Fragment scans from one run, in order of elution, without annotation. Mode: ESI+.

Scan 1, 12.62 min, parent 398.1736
74.0971 ... 9
142.9384 ... 24
162.2063 ... 6
222.0604 ... 6
265.0117 ... 7
357.1469 ... 100

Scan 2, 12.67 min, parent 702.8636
90.9771 ... 61
131.0708 ... 5
149.0098 ... 4
158.9641 ... 63
226.9515 ... 100
313.2643 ... 5
362.9258 ... 7
371.1612 ... 8

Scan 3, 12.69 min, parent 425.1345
101.8685 ... 2
216.9115 ... 12
216.9384 ... 11
303.3186 ... 4
357.1469 ... 100
398.1746 ... 7

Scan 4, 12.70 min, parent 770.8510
74.0967 ... 9
82.0070 ... 6
90.9771 ... 54
129.9879 ... 7
133.9766 ... 5
158.9642 ... 55
180.8905 ... 6
226.9515 ... 100
303.3267 ... 9
362.9268 ... 8
371.1603 ... 19
523.4389 ... 6
547.6550 ... 6

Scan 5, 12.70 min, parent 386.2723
57.0706 ... 22
74.0970 ... 100
88.1003 ... 4
303.3277 ... 9

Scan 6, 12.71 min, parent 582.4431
57.0706 ... 10
74.0970 ... 100
95.0044 ... 6
173.8104 ... 6
303.3327 ... 25

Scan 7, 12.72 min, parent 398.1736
74.0970 ... 9
142.9383 ... 10
145.0036 ... 4
217.1591 ... 20
217.1865 ... 17
303.3275 ... 9
318.3818 ... 4
357.1465 ... 100

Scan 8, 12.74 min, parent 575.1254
74.0970 ... 10
79.0847 ... 4
90.9774 ... 5
140.9390 ... 4
217.9839 ... 19
218.0095 ... 11
238.0388 ... 4
371.1628 ... 100
380.8909 ... 5
439.1496 ... 7
518.1789 ... 5

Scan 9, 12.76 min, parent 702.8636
52.0241 ... 4
57.9614 ... 4
89.0604 ... 4
90.9772 ... 77
129.9874 ... 7
158.9638 ... 59
170.0729 ... 4
197.8053 ... 4
226.9514 ... 100
362.9295 ... 8
371.1617 ... 12
607.3317 ... 5
684.4724 ... 4

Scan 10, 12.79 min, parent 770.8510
90.9772 ... 75
129.9881 ... 8
158.9641 ... 66
194.8633 ... 7
226.9514 ... 100
303.3384 ... 6
362.9249 ... 11
371.1631 ... 18

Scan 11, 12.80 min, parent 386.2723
57.0706 ... 18
63.0657 ... 4
74.0971 ... 100
243.1183 ... 5
303.3267 ... 11

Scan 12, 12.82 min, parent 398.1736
51.9479 ... 6
74.0969 ... 14
142.9382 ... 13
268.1810 ... 7
303.3380 ... 8
357.1471 ... 100

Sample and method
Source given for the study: environmental samples
Acquired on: Q Exactive
Method: LC-MS/MS positive mode, Q Exactive
Material: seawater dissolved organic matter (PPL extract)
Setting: CTD cast seawater
Data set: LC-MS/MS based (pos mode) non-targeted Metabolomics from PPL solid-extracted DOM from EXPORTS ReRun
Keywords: dom, EXPORTS, Marine Metabolomics
Accession: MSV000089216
